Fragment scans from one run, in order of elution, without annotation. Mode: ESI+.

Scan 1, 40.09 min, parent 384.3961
strong (>30%): 323.330 366.371
medium (5-30%): 310.310 328.356 338.376
weak (<5%): 298.309 324.364 342.370 354.372

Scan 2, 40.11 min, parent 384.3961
strong (>30%): 323.322 366.386
medium (5-30%): 367.389
weak (<5%): 310.310 338.381

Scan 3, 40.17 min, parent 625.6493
strong (>30%): 312.335 313.326 314.309
medium (5-30%): 339.273
weak (<5%): 607.428

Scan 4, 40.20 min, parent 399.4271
strong (>30%): 199.072 231.173 299.161 339.343
medium (5-30%): 101.059 103.028 111.044 114.091 119.146 129.054 143.010 175.080 175.881 269.318 273.222 332.855 353.359 369.389 371.064 381.240 381.324 381.391

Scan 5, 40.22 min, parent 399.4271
strong (>30%): 231.171 299.130 339.357 381.317
medium (5-30%): 129.067 199.052 255.149 273.243 300.158 311.280 343.353 353.374 369.365 382.350
weak (<5%): 111.112 201.151 218.156 312.997 315.250 357.345 363.272 383.081

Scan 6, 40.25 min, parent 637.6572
strong (>30%): 326.313 581.375
medium (5-30%): 312.304 582.278
weak (<5%): 563.432 619.565 620.570 629.234

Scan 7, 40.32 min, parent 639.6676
strong (>30%): 581.305 583.428 621.625 622.502
medium (5-30%): 171.129 328.393 339.355 353.331 393.214 507.485 513.570 515.436 551.433 563.765 576.639 578.587 584.346 594.583 595.569 604.637 605.284 609.171

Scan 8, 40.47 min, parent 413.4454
strong (>30%): 301.140
medium (5-30%): 109.100 171.005 189.015 302.143 324.328 395.330 395.403
weak (<5%): 233.290 245.153 309.935 310.311 375.817

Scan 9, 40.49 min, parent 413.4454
strong (>30%): 301.272 395.414 396.376
medium (5-30%): 111.119 128.982 203.228 217.271 245.256 255.122 269.317 273.261 283.195 287.305 302.283 325.266 329.394 339.339 357.374 368.452 377.444 379.348 397.376

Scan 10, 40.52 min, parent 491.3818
strong (>30%): 473.510
medium (5-30%): 431.460 433.521 435.454 474.505
weak (<5%): 151.140 165.104 181.214 183.189 193.189 270.278 291.250 333.269 363.421 369.335 379.347 389.420 415.366 417.478 445.340 463.371 483.245

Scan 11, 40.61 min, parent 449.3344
strong (>30%): 431.427
medium (5-30%): 123.161 165.093 183.134 291.321 391.382 393.246 413.413 432.401
weak (<5%): 111.149 137.134 147.051 149.151 179.114 191.200 221.175 263.307 289.289 290.238 347.380 403.428 405.420

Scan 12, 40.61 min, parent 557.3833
strong (>30%): 445.249 501.311
medium (5-30%): 389.185
weak (<5%): 123.080 295.145 363.172 402.657 512.095

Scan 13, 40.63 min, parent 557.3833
strong (>30%): 501.322 540.503
medium (5-30%): 292.256 539.542
weak (<5%): 445.394 475.535 499.494 502.207 512.480 538.552 549.173

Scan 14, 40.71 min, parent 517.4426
strong (>30%): 405.366
medium (5-30%): 363.424 406.410 499.432 502.495
weak (<5%): 251.205 445.527 461.305 503.550

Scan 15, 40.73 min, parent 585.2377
strong (>30%): 568.141
medium (5-30%): 211.172 339.990

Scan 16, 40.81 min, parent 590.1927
strong (>30%): 530.524 571.462 572.572 573.382
medium (5-30%): 335.238 477.504 490.502 515.526 527.509 529.512 531.527 532.596 534.501 543.463 545.456 554.540 555.329 557.481 575.552 581.500
weak (<5%): 447.356 574.505

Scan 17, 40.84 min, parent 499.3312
strong (>30%): 443.270
medium (5-30%): 387.207 499.332

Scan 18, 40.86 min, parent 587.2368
strong (>30%): 570.050
medium (5-30%): 211.184 250.263 342.061 568.853
weak (<5%): 213.245 341.093 529.406

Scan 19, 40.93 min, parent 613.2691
strong (>30%): 557.312 595.686 596.389
medium (5-30%): 239.211 298.191 314.229 327.307 340.124 356.960 358.180 457.488 517.394 539.393 553.502 555.514 577.268 578.474 593.340 594.702 597.522 598.482 605.247

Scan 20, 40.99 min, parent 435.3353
strong (>30%): 291.196 377.365 417.427
medium (5-30%): 109.132 123.081 127.141 128.096 141.050 142.190 143.147 151.127 165.120 275.162 276.195 277.119 289.286 290.190 295.246 308.338 309.166 399.400 416.719

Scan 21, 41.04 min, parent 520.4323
strong (>30%): 264.271 364.324 365.328 406.323 407.327 408.330
medium (5-30%): 109.101 114.133 116.040 159.050 199.131 227.200 246.920 251.197 252.202 255.229 279.328 309.110 366.333 465.475 504.535 505.427

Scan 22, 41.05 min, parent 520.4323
strong (>30%): 408.327 502.443 503.406
medium (5-30%): 199.142 215.122 227.287 253.184 264.322 365.413 390.144 407.380 448.454 457.385 460.307 463.719 464.470 474.548 475.365 485.237 504.432 505.394
weak (<5%): 282.337

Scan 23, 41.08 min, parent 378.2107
strong (>30%): 348.396 360.391 361.281
medium (5-30%): 99.105 109.108 137.095 157.126 159.171 163.209 167.082 220.183 236.275 238.300 239.277 245.099 282.338 292.278 303.310 310.282 322.264 333.138 336.354

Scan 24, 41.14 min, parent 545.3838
strong (>30%): 489.296 500.375 527.405
medium (5-30%): 306.031 403.333 459.406 471.326 499.470 510.489 528.438
weak (<5%): 253.264 307.152 415.356 433.469 444.409 482.379 485.405 487.476 490.053 501.432 502.409 513.525

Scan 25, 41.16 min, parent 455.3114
strong (>30%): 329.259 399.230 413.407 437.431 438.362
medium (5-30%): 216.265 217.194 245.111 267.182 287.239 315.137 342.955 367.256 385.412 395.300 400.164 427.385 436.706

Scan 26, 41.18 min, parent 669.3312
strong (>30%): 295.287 624.470 651.651 652.442
medium (5-30%): 340.003 557.572 606.682 611.657 613.512 623.506 630.774 631.790 633.743 661.117
weak (<5%): 156.961 567.598 568.551 595.736 609.415 636.493 643.040 654.586

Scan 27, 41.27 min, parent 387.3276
strong (>30%): 201.093 387.326
medium (5-30%): 370.284
weak (<5%): 149.019 173.107 187.143 202.249 217.214 219.103 243.231 331.209 352.368 369.306

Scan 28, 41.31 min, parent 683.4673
strong (>30%): 370.449 624.511 666.201
medium (5-30%): 314.356 429.161 607.565 623.759 625.481 627.431 664.981
weak (<5%): 475.099 494.461 500.419 503.571 551.447 559.499 571.798 589.523 609.526 638.675 647.474 667.110

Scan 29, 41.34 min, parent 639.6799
strong (>30%): 583.396 584.439 621.619
medium (5-30%): 314.367 419.280 527.357 551.550 576.718 579.516 581.540 582.586 594.586 622.633
weak (<5%): 369.362 372.724 399.176 456.550 507.607 509.699 563.516 604.533 628.768

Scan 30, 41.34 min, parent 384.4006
strong (>30%): 310.309 323.330 366.372
medium (5-30%): 97.100 272.294 298.309 299.161 324.361 328.356 342.371 354.374
weak (<5%): 95.085 109.101 111.117 155.117 156.120 181.223 182.190 282.312 290.781 303.018 338.376

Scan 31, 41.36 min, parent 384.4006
strong (>30%): 366.383
medium (5-30%): 323.346 367.346
weak (<5%): 310.279 324.331 342.342

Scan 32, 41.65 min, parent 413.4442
strong (>30%): 301.213 366.449 395.430 396.420
medium (5-30%): 229.204 245.204 255.203 267.187 283.281 287.331 291.300 297.230 302.226 311.214 312.983 339.236 355.377 356.661 357.366 367.415 377.317 381.337

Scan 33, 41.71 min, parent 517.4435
strong (>30%): 405.380
medium (5-30%): 363.366 502.442
weak (<5%): 445.465

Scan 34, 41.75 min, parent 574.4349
strong (>30%): 487.277 556.508 557.486
medium (5-30%): 237.177 308.290 420.425 461.419 462.427 476.366 499.407 514.592 516.577 518.066 528.562 529.698 530.480 537.821 538.580 539.445 555.497
weak (<5%): 170.075 519.129

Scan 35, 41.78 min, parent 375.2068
strong (>30%): 319.145 375.207
medium (5-30%): 263.082

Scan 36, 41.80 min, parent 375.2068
strong (>30%): 319.128
medium (5-30%): 320.197 357.270
weak (<5%): 123.129 263.118 293.188 358.333

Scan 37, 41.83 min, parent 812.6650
strong (>30%): 326.341 375.207 431.269
medium (5-30%): 120.966 184.073 207.997 319.145
weak (<5%): 487.331 605.546

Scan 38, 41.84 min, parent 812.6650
strong (>30%): 326.354 487.354
medium (5-30%): 431.269 627.599
weak (<5%): 208.001 487.993 605.653 725.651

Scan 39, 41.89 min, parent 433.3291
strong (>30%): 85.111 127.092 141.131 275.080 289.102 293.149
medium (5-30%): 99.094 148.988 307.188 415.368
weak (<5%): 167.098 195.101 273.263 377.324

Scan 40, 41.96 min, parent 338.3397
strong (>30%): 303.310 321.343
medium (5-30%): 149.181 226.282 320.342
weak (<5%): 121.148 125.111 142.152 165.216 207.249 279.226

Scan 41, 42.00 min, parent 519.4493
strong (>30%): 406.351 407.324 501.453
medium (5-30%): 364.431 365.320 405.414 447.435 463.334 502.536 504.440
weak (<5%): 413.381 461.497 483.502

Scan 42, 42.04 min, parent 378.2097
strong (>30%): 94.104 97.064 109.100 111.079 131.070 171.210 194.989 237.150 254.901 269.033 294.318 314.134 325.279

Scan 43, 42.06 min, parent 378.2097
strong (>30%): 360.369 361.209
medium (5-30%): 95.115 99.115 111.038 115.114 123.108 137.180 138.990 157.184 167.060 234.189 237.922 248.184 252.872 294.262 315.156 320.179 322.167 333.158 343.211 346.424

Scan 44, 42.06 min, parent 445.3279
strong (>30%): 132.138 314.341
medium (5-30%): 149.023 193.085
weak (<5%): 149.059 333.276 377.315 427.354

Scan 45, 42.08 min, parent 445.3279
strong (>30%): 132.122 139.129 307.270 314.356 427.373
medium (5-30%): 83.067 85.106 149.062 287.230 289.204 305.254 319.235 333.399 371.291 387.407 389.358 428.370 429.126
weak (<5%): 167.050 189.242 277.265 377.366

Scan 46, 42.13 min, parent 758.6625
strong (>30%): 184.022 573.573 740.530 741.398
medium (5-30%): 280.979 309.299 340.201 475.277 503.111 617.585 628.631 629.565 646.732 660.768 671.772 699.687 700.691 705.451 715.844 723.659 742.175 747.502

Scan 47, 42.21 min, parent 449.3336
strong (>30%): 431.421
medium (5-30%): 123.078 142.140 151.090 165.118 289.251 291.223 309.315 375.411 391.420 393.389
weak (<5%): 111.152 141.145 193.250 290.322 293.203 361.415 365.410 389.442 404.493 413.407 432.500

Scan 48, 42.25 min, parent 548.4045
strong (>30%): 394.440 530.445
medium (5-30%): 210.124 531.478
weak (<5%): 211.149 227.246 376.436 503.498 505.305

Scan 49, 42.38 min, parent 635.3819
strong (>30%): 401.186 457.249
medium (5-30%): 345.124 373.155 429.217 523.259 579.321 635.384
weak (<5%): 161.096

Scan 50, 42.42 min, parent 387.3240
strong (>30%): 201.118 217.181 369.359
medium (5-30%): 105.128 135.121 149.124 173.201 175.110 177.218 202.211 219.150 243.197 255.123 261.314 323.374 331.190 351.409
weak (<5%): 187.147 191.215 233.235 345.307 359.352

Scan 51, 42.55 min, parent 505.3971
strong (>30%): 449.289 487.459
medium (5-30%): 445.456 447.405 448.383 488.333 497.065
weak (<5%): 123.153 167.148 193.181 237.215 251.254 265.314 277.329 351.424 361.423 377.362 392.434 393.256 417.513 450.058 459.557

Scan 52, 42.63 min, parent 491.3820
strong (>30%): 473.455
medium (5-30%): 417.456 431.510 433.433 434.669 435.407 445.512 446.433 455.481 474.477
weak (<5%): 209.228 231.141 349.367 375.354 379.372 391.420 415.445 449.500 459.470 461.563 463.466

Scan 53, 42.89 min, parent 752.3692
strong (>30%): 184.081
medium (5-30%): 364.252 390.259 392.362 497.457 498.406 605.650 611.715 689.428 693.533 694.775 717.858 733.849 734.693 735.668 744.198
weak (<5%): 446.665 451.360 510.599 622.560 665.589 709.089

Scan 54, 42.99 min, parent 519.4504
strong (>30%): 406.376 407.361
medium (5-30%): 364.371 365.405 405.360 501.519 504.569
weak (<5%): 151.188 252.270 363.447 502.487 503.353

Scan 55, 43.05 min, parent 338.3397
strong (>30%): 303.305 321.328
medium (5-30%): 212.265 240.235 254.301 282.249 320.242
weak (<5%): 95.052 125.147 151.144 163.200 184.177 198.171 265.315 280.291 293.222 302.334 321.948

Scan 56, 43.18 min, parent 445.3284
strong (>30%): 132.138 314.341
medium (5-30%): 149.023 333.275 389.221
weak (<5%): 97.101 149.059 193.085 333.159 427.354

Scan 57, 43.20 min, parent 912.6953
strong (>30%): 227.200 255.231
medium (5-30%): 283.018
weak (<5%): 199.169 283.263 284.021

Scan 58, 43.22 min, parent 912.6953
strong (>30%): 227.184 255.207 652.616
medium (5-30%): 283.135 630.642 651.640 653.617 895.718 912.688
weak (<5%): 228.279 256.246 271.306 284.087 299.151 311.307 387.369 825.691

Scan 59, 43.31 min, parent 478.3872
strong (>30%): 433.394
medium (5-30%): 432.738 460.439 461.484
weak (<5%): 210.263

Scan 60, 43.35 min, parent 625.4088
strong (>30%): 515.370 517.421 533.368 607.483
medium (5-30%): 201.108 251.079 339.406 341.218 411.340 503.439 568.473 569.423 608.544
weak (<5%): 215.053 269.309 387.364 393.384 395.422 513.382 516.677 567.395 606.667

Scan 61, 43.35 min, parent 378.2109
strong (>30%): 95.085 124.888 195.071 208.233 215.273 292.854 294.315 314.025 329.945 350.376 374.718

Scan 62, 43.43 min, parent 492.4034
strong (>30%): 448.444 475.506
medium (5-30%): 437.332 447.489
weak (<5%): 433.483 446.775 449.472 457.471 476.556

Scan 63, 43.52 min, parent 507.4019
strong (>30%): 489.460
medium (5-30%): 471.483
weak (<5%): 151.101 193.201 447.381 449.417 451.318 461.488 490.470

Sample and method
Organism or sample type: Homo sapiens
Mass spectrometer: LTQ Orbitrap Velos
Time: 12 h
Material: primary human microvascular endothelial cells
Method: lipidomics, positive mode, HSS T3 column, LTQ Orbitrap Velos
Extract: MPLEx chloroform phase (lipids)
Treatment: icMERS-CoV infection
Data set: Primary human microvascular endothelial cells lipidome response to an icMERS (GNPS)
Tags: omics, lipidomics, MERS-CoV
